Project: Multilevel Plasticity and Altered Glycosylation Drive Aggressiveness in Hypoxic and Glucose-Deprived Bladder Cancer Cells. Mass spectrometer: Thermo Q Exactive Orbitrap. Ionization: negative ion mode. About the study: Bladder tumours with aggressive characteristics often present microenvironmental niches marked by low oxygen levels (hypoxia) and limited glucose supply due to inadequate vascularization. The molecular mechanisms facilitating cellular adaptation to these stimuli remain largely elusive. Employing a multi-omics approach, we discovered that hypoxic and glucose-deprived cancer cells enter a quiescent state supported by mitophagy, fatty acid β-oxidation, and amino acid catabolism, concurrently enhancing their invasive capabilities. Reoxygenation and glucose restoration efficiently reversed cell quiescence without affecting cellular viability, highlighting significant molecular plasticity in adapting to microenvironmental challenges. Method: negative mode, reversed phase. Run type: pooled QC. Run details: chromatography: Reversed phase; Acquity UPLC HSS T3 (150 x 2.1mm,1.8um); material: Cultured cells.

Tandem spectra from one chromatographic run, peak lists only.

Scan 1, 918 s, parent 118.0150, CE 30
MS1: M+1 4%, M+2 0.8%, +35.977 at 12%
66.009	100
100.925	8
101.923	1
118.015	73

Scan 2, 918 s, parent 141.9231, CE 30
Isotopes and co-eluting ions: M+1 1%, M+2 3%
99.925	100
100.925	6
109.933	11
141.923	7

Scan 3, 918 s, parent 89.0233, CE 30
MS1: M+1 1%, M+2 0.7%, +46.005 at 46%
67.856	6
89.023	100

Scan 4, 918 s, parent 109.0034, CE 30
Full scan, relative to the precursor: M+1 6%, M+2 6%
71.997	68
81.992	90
89.976	73
109.004	100

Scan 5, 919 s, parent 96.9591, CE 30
79.956	5
96.959	100

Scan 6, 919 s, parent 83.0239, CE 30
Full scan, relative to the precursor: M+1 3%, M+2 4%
66.958	6
70.020	2
83.024	100

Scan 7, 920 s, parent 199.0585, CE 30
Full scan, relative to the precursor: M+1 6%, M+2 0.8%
53.224	2
56.842	2
58.807	2
61.987	100
66.691	2
70.130	2
73.407	2
90.723	2
110.306	3
127.088	2
164.924	5
194.264	2

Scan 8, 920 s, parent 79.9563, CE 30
79.956	100

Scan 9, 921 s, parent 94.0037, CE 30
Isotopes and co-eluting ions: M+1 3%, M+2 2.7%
53.198	21
56.698	21
66.009	32
79.956	89
94.003	100

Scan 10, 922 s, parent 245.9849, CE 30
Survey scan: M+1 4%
61.987	100
74.864	5
104.208	5
140.883	5
191.983	5

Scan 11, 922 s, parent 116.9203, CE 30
66.009	31
73.028	3
90.009	10
99.925	100
100.925	8

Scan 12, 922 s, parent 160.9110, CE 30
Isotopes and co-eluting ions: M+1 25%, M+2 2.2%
61.987	3
65.014	2
66.009	22
90.009	11
115.920	47
116.920	4
116.928	3
117.918	14
118.015	30
122.917	2
123.901	17
125.899	39
129.042	2
134.046	9
160.911	100

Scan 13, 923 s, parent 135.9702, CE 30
65.013	7
65.997	2
66.009	7
80.964	4
87.999	4
93.020	6
109.051	2
109.941	100
110.945	1
135.970	21

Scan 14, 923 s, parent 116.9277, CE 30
66.009	13
73.029	1
90.009	4
99.925	29
100.925	3
116.928	100

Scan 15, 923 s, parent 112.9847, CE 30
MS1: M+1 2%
68.995	100
112.985	4

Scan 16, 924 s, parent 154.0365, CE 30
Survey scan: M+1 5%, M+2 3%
50.035	3
50.977	3
61.918	3
66.009	6
85.003	66
87.999	65
96.959	7
103.994	6
112.937	4
127.025	100
154.037	7

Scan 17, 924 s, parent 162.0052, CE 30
60.005	2
61.987	28
66.009	55
94.885	2
115.920	100
116.920	8
118.015	76
118.992	4
125.899	13
127.896	3
134.046	2

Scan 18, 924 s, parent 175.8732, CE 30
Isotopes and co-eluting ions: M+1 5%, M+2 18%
66.931	1
91.032	1
95.916	100
121.015	2
164.917	3
164.976	2
173.847	2

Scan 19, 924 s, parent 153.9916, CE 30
66.009	14
85.003	55
87.999	58
96.959	4
103.994	5
120.883	3
127.025	100
151.948	3
153.992	53

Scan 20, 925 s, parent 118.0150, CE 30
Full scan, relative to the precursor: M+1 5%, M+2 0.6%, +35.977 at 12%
66.009	100
67.012	1
100.925	6
118.015	70

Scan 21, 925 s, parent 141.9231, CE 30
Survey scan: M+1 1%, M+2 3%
99.925	100
100.925	6
109.933	10
141.923	8

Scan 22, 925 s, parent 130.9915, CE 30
61.987	100
65.997	1
68.997	2
87.044	2
91.066	1
130.992	1

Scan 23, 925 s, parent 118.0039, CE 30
66.009	100
100.925	9
101.923	1
118.004	14

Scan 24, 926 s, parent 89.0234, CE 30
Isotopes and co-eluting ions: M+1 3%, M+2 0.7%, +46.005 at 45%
56.983	5
64.112	6
65.860	5
68.851	5
74.082	6
83.736	7
89.023	100

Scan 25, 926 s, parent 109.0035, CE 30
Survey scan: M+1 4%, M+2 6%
66.009	69
75.055	59
81.992	100

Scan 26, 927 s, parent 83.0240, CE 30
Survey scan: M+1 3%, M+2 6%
53.212	3
53.747	3
54.331	3
66.958	5
83.024	100

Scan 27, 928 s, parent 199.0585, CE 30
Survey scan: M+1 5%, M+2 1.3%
61.987	100
118.004	3
162.839	2
164.917	4

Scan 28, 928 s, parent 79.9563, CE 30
79.956	100

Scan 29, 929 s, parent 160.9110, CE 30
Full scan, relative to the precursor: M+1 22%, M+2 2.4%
56.988	2
61.987	3
66.009	19
69.930	1
90.008	7
115.920	50
116.920	6
116.927	3
117.918	11
118.015	25
123.901	14
125.899	32
133.946	1
134.046	4
160.911	100

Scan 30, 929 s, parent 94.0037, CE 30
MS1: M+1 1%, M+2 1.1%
64.966	23
65.997	23
66.009	33
79.956	47
94.004	100

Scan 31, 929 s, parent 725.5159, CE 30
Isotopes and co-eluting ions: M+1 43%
67.906	5
164.916	7
208.783	8
279.233	47
281.250	100
402.280	7
448.882	7
723.263	8

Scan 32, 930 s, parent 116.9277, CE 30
66.009	100
73.028	5
90.009	9
104.985	9
108.853	5

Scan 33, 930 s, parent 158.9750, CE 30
57.974	3
70.998	23
71.998	2
79.956	2
86.993	37
87.993	2
90.009	2
102.988	54
103.989	4
114.988	30
115.989	2
130.983	100
131.984	8
158.978	2

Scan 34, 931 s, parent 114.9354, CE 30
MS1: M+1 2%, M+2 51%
65.975	1
70.998	4
71.049	5
86.993	8
102.988	17
114.935	100

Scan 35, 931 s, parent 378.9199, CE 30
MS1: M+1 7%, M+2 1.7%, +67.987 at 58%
118.966	3
130.965	1
146.961	55
158.978	2
174.956	100
175.959	1
242.944	10

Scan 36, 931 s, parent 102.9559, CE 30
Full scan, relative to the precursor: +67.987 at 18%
51.072	15
74.993	50
79.046	18
82.010	21
87.924	100

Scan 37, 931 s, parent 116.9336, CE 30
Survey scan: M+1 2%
52.897	1
66.009	31
86.096	2
88.990	3
90.009	4
104.985	10
116.934	100

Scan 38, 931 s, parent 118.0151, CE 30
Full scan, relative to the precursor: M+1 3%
66.009	100
90.970	11
95.951	7
118.015	69

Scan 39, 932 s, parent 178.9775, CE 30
57.975	10
90.997	68
91.922	2
114.935	14
122.959	10
134.987	100
135.912	2
150.954	21
178.978	11

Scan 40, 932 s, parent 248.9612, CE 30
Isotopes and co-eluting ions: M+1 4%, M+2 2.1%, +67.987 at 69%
50.971	1
61.937	1
112.985	100
148.906	7
151.071	2
152.917	43
164.898	2
180.912	92
192.835	2

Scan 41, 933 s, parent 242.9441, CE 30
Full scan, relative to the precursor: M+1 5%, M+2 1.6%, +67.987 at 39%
99.971	1
102.971	1
113.075	1
118.966	14
146.961	100
161.948	1
164.898	2
174.956	66

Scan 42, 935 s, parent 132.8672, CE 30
54.903	1
132.867	100

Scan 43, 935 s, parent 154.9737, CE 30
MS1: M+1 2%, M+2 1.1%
57.974	2
66.993	33
110.984	100
154.974	8

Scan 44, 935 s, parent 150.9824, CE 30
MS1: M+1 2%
63.002	44
78.977	3
94.992	5
96.988	15
106.992	100
136.016	8
150.983	5

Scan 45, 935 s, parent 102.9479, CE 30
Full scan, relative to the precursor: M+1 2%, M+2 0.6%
70.065	5
74.993	5
87.924	100

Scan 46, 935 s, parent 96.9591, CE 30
78.958	2
79.956	6
96.959	100

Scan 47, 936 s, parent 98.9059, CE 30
65.898	1
98.906	100

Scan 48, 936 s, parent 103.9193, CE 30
54.130	2
61.141	2
62.103	2
62.626	2
66.480	2
68.143	2
70.058	2
87.924	5
92.627	3
95.605	2
103.919	100

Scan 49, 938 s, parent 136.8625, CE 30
56.930	1
87.924	1
92.919	44
92.993	24
93.034	4
93.045	6
106.031	1
115.117	1
118.930	1
122.891	1
130.910	1
136.862	100

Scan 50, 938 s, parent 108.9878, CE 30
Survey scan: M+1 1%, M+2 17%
52.039	2
59.952	2
63.042	2
64.998	100
78.977	6
95.926	4
96.988	16
108.988	3

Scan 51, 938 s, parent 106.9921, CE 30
58.971	3
60.986	2
63.002	100
76.981	7
78.952	2
94.992	44
104.935	2
106.992	4

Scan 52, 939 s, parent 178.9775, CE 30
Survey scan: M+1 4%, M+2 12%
90.997	72
134.987	100
164.909	1
178.977	9

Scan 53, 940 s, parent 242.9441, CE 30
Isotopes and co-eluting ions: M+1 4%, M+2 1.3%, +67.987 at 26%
77.099	1
102.891	1
102.948	2
103.919	2
115.871	1
118.965	18
146.938	3
146.961	100
157.077	2
164.916	3
168.877	1
174.956	71
223.907	2

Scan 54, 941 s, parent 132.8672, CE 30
65.932	1
88.866	1
132.867	100

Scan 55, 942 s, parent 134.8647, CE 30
74.924	1
90.924	1
90.997	34
94.992	1
134.865	100

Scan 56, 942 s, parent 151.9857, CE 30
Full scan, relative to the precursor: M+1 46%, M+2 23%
63.002	12
64.998	38
96.988	2
106.992	18
107.996	8
108.988	100

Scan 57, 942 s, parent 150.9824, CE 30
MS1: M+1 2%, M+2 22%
63.002	52
76.981	1
94.992	2
106.992	100
150.982	6

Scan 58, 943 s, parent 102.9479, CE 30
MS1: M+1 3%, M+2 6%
64.878	8
87.924	100
92.628	8

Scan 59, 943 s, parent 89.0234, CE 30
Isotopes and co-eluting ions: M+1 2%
57.925	3
60.901	3
81.935	4
89.023	100

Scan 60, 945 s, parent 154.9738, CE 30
57.974	13
61.987	14
66.993	35
96.959	3
108.988	3
110.984	100
115.913	2
126.903	3
154.973	15

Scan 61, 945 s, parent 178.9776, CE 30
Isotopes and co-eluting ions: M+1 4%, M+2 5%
90.997	74
134.987	100
164.964	1
178.977	10

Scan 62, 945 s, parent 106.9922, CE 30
52.027	2
60.986	3
63.002	100
76.089	2
76.981	4
94.992	49
106.992	5

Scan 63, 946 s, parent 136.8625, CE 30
54.006	2
92.919	66
92.993	10
93.034	8
136.862	100

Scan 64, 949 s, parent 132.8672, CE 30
54.743	1
59.253	1
62.707	1
70.029	1
73.416	1
92.627	2
97.517	1
102.505	1
103.919	1
132.867	100

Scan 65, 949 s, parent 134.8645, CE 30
58.971	1
62.083	1
72.928	1
90.997	58
94.991	2
103.919	2
134.865	100

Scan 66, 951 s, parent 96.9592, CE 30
78.958	6
79.956	6
96.959	100

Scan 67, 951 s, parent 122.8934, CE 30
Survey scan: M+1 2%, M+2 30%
78.997	100
87.924	17
94.992	41
95.013	8
105.935	5
122.894	48

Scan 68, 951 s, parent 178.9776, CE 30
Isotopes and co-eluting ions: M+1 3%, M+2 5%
90.997	70
134.987	100
164.910	2
178.978	12

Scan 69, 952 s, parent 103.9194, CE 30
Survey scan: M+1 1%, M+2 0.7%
65.842	1
74.531	1
87.924	5
88.374	1
102.038	1
103.919	100

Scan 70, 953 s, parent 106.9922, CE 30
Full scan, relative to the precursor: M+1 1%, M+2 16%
63.002	100
76.981	11
94.992	45
103.919	4
106.992	3

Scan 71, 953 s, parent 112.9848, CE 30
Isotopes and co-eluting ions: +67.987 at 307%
53.277	2
68.995	100
72.915	2
74.503	2
84.990	3
92.626	4

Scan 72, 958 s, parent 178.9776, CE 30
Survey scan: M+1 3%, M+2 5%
90.997	74
103.920	1
104.927	2
134.987	100
164.913	2
178.978	9

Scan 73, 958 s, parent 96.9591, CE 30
78.958	3
79.956	6
96.959	100

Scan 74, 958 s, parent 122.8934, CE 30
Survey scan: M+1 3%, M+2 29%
78.997	100
80.060	5
87.924	38
94.992	45
95.013	8
105.935	24
122.893	91
